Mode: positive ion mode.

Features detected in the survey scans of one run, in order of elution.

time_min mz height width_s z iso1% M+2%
15.58 424.365 1.4e1 5 - - -
15.58 758.551 1.0e1 5 - - -
15.58 562.533 4.7e1 12 - - -
15.58 522.501 4.4e1 15 - - -
15.58 658.626 2.9e1 8 - - -
15.58 138.981 2.7e1 6 - - -
15.58 688.681 1.9e1 4 - - -
15.58 495.478 1.5e1 7 - - -
15.58 241.876 1.0e1 3 - - -
15.58 481.305 8.1e0 4 - - -
15.59 636.635 4.2e1 21 1 46 -
15.59 656.614 2.1e1 6 - - -
15.59 558.501 2.0e1 3 - - -
15.59 732.736 1.2e1 5 - - -
15.59 201.977 1.0e1 3 - - -
15.59 246.880 7.1e0 3 - - -
15.60 635.622 2.4e1 7 - - -
15.60 535.514 2.2e1 4 - - -
15.60 702.679 2.2e1 5 - - -
15.60 698.643 1.6e1 9 - - -
15.60 645.583 1.5e1 4 - - -
15.61 186.983 5.2e1 15 - - -
15.61 590.552 4.9e1 8 - - -
15.61 537.522 2.2e1 3 - - -
15.61 561.508 1.8e1 5 - - -
15.61 570.460 1.8e1 3 - - -
15.61 615.566 1.6e1 3 - - -
15.62 568.573 4.4e1 2 - - -
15.62 618.582 4.2e1 3 - - -
15.62 596.598 4.2e1 5 - - -
15.62 245.883 2.8e1 14 - - -
15.62 553.555 2.5e1 6 - - -
15.62 647.622 2.5e1 6 - - -
15.62 506.466 2.4e1 13 - - -
15.63 648.630 4.4e1 5 - - -
15.63 582.581 3.9e1 2 - - -
15.63 102.132 1.6e1 5 - - -
15.63 113.519 1.2e1 5 - - -
15.64 620.599 4.5e1 3 - - -
15.64 498.506 3.2e1 4 - - -
15.64 551.537 2.7e1 4 - - -
15.64 241.889 1.2e1 5 - - -
15.64 185.991 1.1e1 3 - - -
15.64 616.565 3.8e1 7 - - -
15.64 539.530 2.6e1 4 - - -
15.64 527.524 1.9e1 7 - - -
15.64 513.520 1.3e1 5 - - -
15.64 457.347 1.0e1 4 - - -
15.65 594.586 5.4e1 8 - - -
15.65 572.512 3.1e1 4 - - -
15.65 586.527 3.1e1 4 - - -
15.65 600.423 2.6e1 4 - - -
15.65 599.403 2.1e1 4 - - -
15.65 401.289 1.9e1 4 - - -
15.65 453.776 1.9e1 3 - - -
15.66 550.523 5.4e1 3 - - -
15.66 522.494 4.0e1 6 - - -
15.66 526.530 4.0e1 9 - - -
15.66 593.576 2.9e1 5 - - -
15.66 715.205 2.4e1 5 - - -
15.66 651.659 1.8e1 4 - - -
15.66 528.413 1.5e1 9 - - -
15.66 494.812 1.4e1 5 - - -
15.66 657.577 1.3e1 3 - - -
15.67 223.984 4.4e1 3 - - -
15.67 579.569 4.1e1 3 - - -
15.67 605.580 3.2e1 17 - - -
15.67 660.631 3.2e1 4 - - -
15.67 645.604 2.4e1 12 - - -
15.68 606.595 5.2e1 8 - - -
15.68 528.541 2.2e1 4 - - -
15.68 507.275 1.8e1 8 - - -
15.68 700.653 1.5e1 4 - - -
15.68 100.957 1.3e1 4 - - -
15.69 524.518 4.8e1 3 - - -
15.69 638.635 3.0e1 4 - - -
15.69 103.958 2.7e1 15 - - -
15.69 138.977 1.9e1 13 - - -
15.69 114.015 1.8e1 6 - - -
15.69 702.675 2.4e1 4 - - -
15.69 688.671 1.9e1 4 - - -
15.69 509.496 1.8e1 6 - - -
15.69 626.559 1.7e1 5 - - -
15.69 677.676 1.6e1 4 - - -
15.69 673.636 1.4e1 7 - - -
15.69 110.020 1.3e1 12 - - -
15.69 618.408 1.2e1 4 - - -
15.70 589.537 2.5e1 8 - - -
15.70 555.560 2.5e1 11 - - -
15.70 668.601 2.1e1 5 - - -
15.70 569.472 1.1e1 3 - - -
15.71 580.572 5.5e1 10 - - -
15.71 540.548 4.6e1 7 - - -
15.71 100.013 4.2e1 12 - - -
15.71 616.578 4.1e1 5 - - -
15.71 593.589 3.4e1 5 - - -
15.71 165.993 3.1e1 4 - - -
15.71 496.473 2.9e1 4 - - -
15.71 523.489 2.5e1 7 - - -
15.71 587.538 1.7e1 3 - - -
15.72 582.589 5.0e1 12 - - -
15.72 548.510 4.8e1 17 - - -
15.72 422.308 2.5e1 5 - - -
15.72 542.553 2.2e1 5 - - -
15.72 487.335 1.6e1 4 - - -
15.72 500.508 1.5e1 8 - - -
15.73 510.496 4.9e1 10 - - -
15.73 602.565 4.5e1 6 - - -
15.73 575.533 2.7e1 5 - - -
15.73 570.576 2.5e1 4 - - -
15.73 497.468 1.6e1 3 - - -
15.73 928.240 1.6e1 7 - - -
15.73 117.958 1.5e1 7 - - -
15.74 554.563 5.5e1 4 - - -
15.74 553.554 4.2e1 4 - - -
15.74 637.645 2.5e1 6 - - -
15.74 927.224 1.9e1 4 - - -
15.74 611.618 1.5e1 4 - - -
15.74 626.654 1.5e1 4 - - -
15.75 634.615 4.9e1 3 - - -
15.75 607.585 3.8e1 10 - - -
15.75 567.553 3.5e1 7 - - -
15.75 136.018 1.4e1 7 - - -
15.75 657.619 1.8e1 3 - - -
15.75 415.287 1.5e1 3 - - -
15.75 336.313 1.1e1 5 - - -
15.76 186.978 3.9e1 6 - - -
15.76 583.601 2.7e1 6 - - -
15.76 102.127 1.8e1 20 - - -
15.76 728.703 1.4e1 7 - - -
15.76 137.963 1.0e1 5 - - -
15.77 664.676 3.6e1 9 - - -
15.77 560.510 3.3e1 6 - - -
15.77 520.483 2.9e1 8 - - -
15.77 537.521 2.4e1 6 - - -
15.78 524.509 4.7e1 9 - - -
15.78 526.529 4.2e1 6 - - -
15.78 579.556 4.1e1 6 - - -
15.78 547.496 2.6e1 6 - - -
15.78 514.532 1.7e1 9 - - -
15.79 616.569 4.5e1 7 - - -
15.79 632.608 4.4e1 5 1 55 -
15.79 648.641 4.4e1 11 - - -
15.79 624.635 4.4e1 7 - - -
15.79 595.582 4.1e1 6 - - -
15.80 574.524 4.4e1 26 - - -
15.80 644.600 4.1e1 9 - - -
15.80 145.960 3.7e1 9 - - -
15.80 591.558 3.5e1 4 - - -
15.80 146.983 3.3e1 16 - - -
15.80 101.506 2.0e1 2 - - -
15.80 716.183 9.1e0 5 - - -
15.80 638.645 4.5e1 6 - - -
15.80 567.564 4.1e1 9 - - -
15.80 619.593 3.7e1 21 - - -
15.80 649.638 3.1e1 8 - - -
15.80 700.654 2.6e1 7 - - -
15.80 401.285 2.2e1 6 - - -
15.80 556.579 2.2e1 5 - - -
15.80 677.663 1.6e1 5 - - -
15.81 581.571 3.7e1 2 - - -
15.81 496.481 3.5e1 4 - - -
15.81 614.544 3.5e1 5 - - -
15.81 674.657 2.8e1 3 - - -
15.81 112.089 2.2e1 7 - - -
15.81 587.519 2.1e1 4 - - -
15.81 673.659 1.6e1 6 - - -
15.82 141.986 5.2e1 18 - - -
15.82 589.543 3.1e1 6 - - -
15.82 609.617 2.8e1 4 - - -
15.82 142.994 2.3e1 16 - - -
15.82 561.502 1.9e1 2 - - -
15.82 408.357 1.5e1 3 - - -
15.83 650.655 4.8e1 4 - - -
15.83 575.518 3.1e1 5 - - -
15.83 645.612 2.0e1 4 - - -
15.83 519.469 1.2e1 6 - - -
15.83 493.440 1.2e1 5 - - -
15.84 596.601 5.2e1 6 - - -
15.84 524.518 4.7e1 7 - - -
15.84 630.586 4.4e1 12 - - -
15.84 182.191 3.7e1 17 - - -
15.84 512.516 3.4e1 10 1 42 -
15.84 553.548 3.1e1 5 - - -
15.84 628.562 2.8e1 4 - - -
15.84 572.509 2.3e1 3 - - -
15.84 597.592 2.2e1 7 - - -
15.84 528.539 2.1e1 4 - - -
15.84 704.669 2.1e1 6 - - -
15.84 100.958 1.3e1 2 - - -
15.84 286.912 9.1e0 3 - - -
15.85 540.539 5.2e1 9 - - -
15.85 536.513 5.0e1 25 - - -
15.85 397.208 4.7e1 5 - - -
15.85 581.581 4.0e1 5 - - -
15.85 560.517 3.5e1 3 - - -
15.85 577.550 2.8e1 4 - - -
15.85 380.336 1.6e1 8 - - -
15.85 487.368 1.5e1 5 - - -
15.86 609.602 3.4e1 3 - - -
15.86 445.319 2.3e1 6 - - -
15.86 511.501 2.2e1 5 - - -
15.86 629.560 2.0e1 5 - - -
15.86 663.647 1.9e1 2 - - -
15.86 632.414 1.6e1 5 - - -
15.86 571.485 1.5e1 5 - - -
15.86 562.533 5.6e1 16 - - -
15.86 182.965 4.1e1 6 - - -
15.86 407.328 3.6e1 8 - - -
15.86 672.631 3.4e1 12 - - -
15.86 539.539 2.7e1 8 - - -
15.86 928.245 1.6e1 7 - - -
15.87 534.496 3.9e1 22 - - -
15.87 630.582 3.2e1 4 - - -
15.87 603.557 3.1e1 10 - - -
15.87 336.312 1.0e1 5 - - -
15.88 698.652 2.7e1 4 - - -
15.88 639.650 2.4e1 3 - - -
15.88 535.504 2.3e1 6 - - -
15.88 584.610 2.3e1 4 - - -
15.89 140.997 5.2e1 10 - - -
15.90 588.545 4.8e1 14 - - -
15.90 602.552 4.3e1 8 - - -
15.90 510.489 4.1e1 5 - - -
15.90 339.343 2.9e1 4 - - -
15.90 549.516 2.8e1 7 - - -
15.90 537.519 2.7e1 6 - - -
15.90 506.465 2.2e1 8 - - -
15.90 286.907 1.2e1 4 - - -
15.90 424.368 1.1e1 6 - - -
15.91 642.580 3.2e1 7 - - -
15.91 628.573 2.6e1 4 - - -
15.91 443.336 2.0e1 8 - - -
15.91 453.789 1.6e1 3 - - -
15.91 544.490 1.6e1 4 - - -
15.91 101.508 1.5e1 12 - - -
15.91 700.664 2.4e1 5 - - -
15.91 684.626 2.2e1 3 - - -
15.91 583.593 1.9e1 7 - - -
15.92 112.517 3.8e1 5 - - -
15.92 586.520 3.8e1 11 - - -
15.92 674.646 3.1e1 3 - - -
15.92 927.221 2.4e1 4 - - -
15.92 691.677 1.4e1 6 - - -
15.92 526.422 1.3e1 5 - - -
15.93 650.642 4.6e1 7 - - -
15.93 573.507 2.4e1 5 - - -
15.93 507.451 1.0e1 3 - - -
15.94 646.627 4.8e1 8 - - -
15.94 605.573 3.9e1 6 - - -
15.94 113.014 3.4e1 9 - - -
15.94 563.527 3.2e1 8 - - -
15.94 391.287 2.2e1 10 - - -
15.94 136.023 1.9e1 6 - - -
15.94 102.128 1.8e1 5 - - -
15.94 485.352 1.6e1 3 - - -
15.94 746.715 1.6e1 6 - - -
15.94 341.258 1.4e1 6 - - -
15.95 591.557 4.2e1 7 - - -
15.95 186.980 2.9e1 6 - - -
15.95 702.682 2.9e1 7 - - -
15.95 692.685 2.4e1 6 - - -
15.95 558.509 1.8e1 4 - - -
15.96 633.616 2.9e1 4 - - -
15.96 401.288 2.3e1 2 - - -
15.97 650.647 5.1e1 6 - - -
15.97 596.606 4.3e1 7 - - -
15.97 623.613 3.1e1 11 - - -
15.97 587.539 2.8e1 6 - - -
15.97 555.558 2.6e1 3 - - -
15.97 395.224 1.9e1 4 - - -
15.97 660.631 4.2e1 20 - - -
15.97 656.597 2.7e1 4 - - -
15.97 436.365 1.2e1 3 - - -
15.98 243.887 4.6e1 8 - - -
15.98 664.666 4.6e1 13 - - -
15.98 567.556 4.1e1 13 - - -
15.98 524.516 3.9e1 3 - - -
15.98 357.264 2.6e1 14 - - -
15.98 313.246 2.3e1 4 - - -
15.98 407.337 2.2e1 14 - - -
15.98 670.599 2.2e1 4 - - -
15.98 513.522 1.5e1 3 - - -
15.98 651.406 1.1e1 4 - - -
15.99 581.568 4.7e1 6 - - -
15.99 100.958 9.1e0 3 - - -
16.00 560.517 3.3e1 4 - - -
16.00 688.651 3.1e1 4 - - -
16.00 103.955 2.1e1 6 - - -
16.00 703.659 1.5e1 5 - - -
16.01 540.539 5.6e1 9 1 51 -
16.01 285.303 5.3e1 4 - - -
16.01 562.531 5.1e1 6 - - -
16.01 652.655 4.1e1 5 - - -
16.01 223.988 3.1e1 7 - - -
16.01 635.613 2.9e1 4 - - -
16.01 813.503 2.0e1 5 - - -
16.01 527.534 1.9e1 6 - - -
16.01 244.878 8.1e0 3 - - -
16.02 638.649 4.5e1 11 - - -
16.02 600.545 3.1e1 12 - - -
16.02 523.489 2.8e1 10 - - -
16.02 531.423 1.8e1 4 - - -
16.02 636.631 4.8e1 6 - - -
16.02 565.548 3.4e1 7 - - -
16.02 678.678 3.2e1 6 - - -
16.02 617.417 3.2e1 5 - - -
16.02 658.626 2.9e1 6 - - -
16.02 385.291 2.1e1 5 - - -
16.02 136.020 1.4e1 7 - - -
16.02 453.790 1.2e1 4 - - -
16.02 355.267 1.2e1 5 - - -
16.03 630.593 5.0e1 13 1 49 -
16.03 662.653 4.8e1 8 - - -
16.03 112.517 3.1e1 9 - - -
16.03 629.555 2.6e1 4 - - -
16.03 511.506 2.2e1 5 - - -
16.03 509.465 2.1e1 4 - - -
16.04 616.568 5.2e1 8 - - -
16.04 633.602 3.2e1 6 - - -
16.04 601.527 2.5e1 4 - - -
16.04 716.696 2.3e1 5 - - -
16.04 495.458 1.2e1 3 - - -
16.05 512.511 4.4e1 3 - - -
16.05 616.578 4.4e1 7 - - -
16.05 526.529 4.4e1 7 - - -
16.05 553.542 4.3e1 12 - - -
16.05 520.486 3.2e1 6 - - -
16.05 751.482 1.8e1 4 - - -
16.05 101.504 1.7e1 4 - - -
16.05 101.009 1.1e1 10 - - -
16.06 570.596 2.5e1 3 - - -
16.06 535.490 2.5e1 6 - - -
16.06 561.512 2.4e1 4 - - -
16.06 758.554 1.3e1 3 - - -
16.07 581.575 4.5e1 10 - - -
16.07 658.614 3.7e1 4 - - -
16.07 357.260 2.7e1 6 - - -
16.07 547.485 2.3e1 12 - - -
16.07 585.508 2.2e1 5 - - -
16.07 616.422 1.1e1 5 - - -
16.08 143.962 4.7e1 5 - - -
16.08 534.488 3.9e1 6 - - -
16.08 293.282 3.7e1 5 - - -
16.08 575.535 2.7e1 6 - - -
16.08 702.673 2.6e1 6 - - -
16.08 349.281 2.3e1 3 - - -
16.08 549.504 2.3e1 5 - - -
16.08 136.023 1.7e1 4 - - -
16.08 630.582 4.6e1 10 - - -
16.08 642.587 3.3e1 17 - - -
16.08 532.470 3.0e1 6 - - -
16.08 549.514 2.4e1 5 - - -
16.08 691.692 2.1e1 3 - - -
16.08 514.536 1.9e1 7 - - -
16.09 510.494 5.4e1 9 - - -
16.09 339.349 2.3e1 4 - - -
16.09 408.347 1.6e1 5 - - -
16.09 732.717 1.6e1 6 - - -
16.10 560.516 3.5e1 3 - - -
16.10 612.638 2.2e1 3 - - -
16.10 661.636 1.9e1 7 - - -
16.10 504.451 1.6e1 9 - - -
16.10 763.521 1.3e1 5 - - -
16.10 492.452 1.3e1 7 - - -
16.10 341.273 1.3e1 5 - - -
16.11 540.548 4.7e1 3 - - -
16.11 621.601 4.2e1 10 - - -
16.11 591.554 3.7e1 7 - - -
16.11 391.280 1.9e1 5 - - -
16.11 501.384 1.1e1 6 - - -
16.11 472.489 1.1e1 3 - - -
16.11 719.555 9.1e0 3 - - -
16.12 644.594 4.5e1 4 - - -
16.12 243.890 3.9e1 7 - - -
16.12 574.527 3.8e1 8 - - -
16.12 621.610 3.7e1 4 - - -
16.12 558.496 2.5e1 3 - - -
16.12 670.620 2.3e1 5 - - -
16.13 588.542 4.8e1 4 - - -
16.13 565.550 3.6e1 3 - - -
16.13 563.530 3.1e1 8 - - -
16.13 508.476 2.9e1 5 - - -
16.13 498.500 2.8e1 4 - - -
16.13 539.529 2.7e1 8 - - -
16.13 584.517 2.3e1 3 - - -
16.13 223.987 2.2e1 4 - - -
16.13 445.316 2.0e1 3 - - -
16.13 756.687 1.3e1 4 - - -
16.13 545.482 1.1e1 3 - - -
16.13 101.508 1.1e1 4 - - -
16.13 524.509 4.6e1 5 - - -
16.13 605.573 4.4e1 12 - - -
16.13 143.964 4.1e1 6 - - -
16.13 587.519 3.6e1 5 - - -
16.13 688.669 3.4e1 5 - - -
16.13 384.339 2.4e1 5 - - -
16.13 145.956 2.2e1 4 - - -
16.13 500.514 1.5e1 5 - - -
16.14 146.982 4.3e1 12 - - -
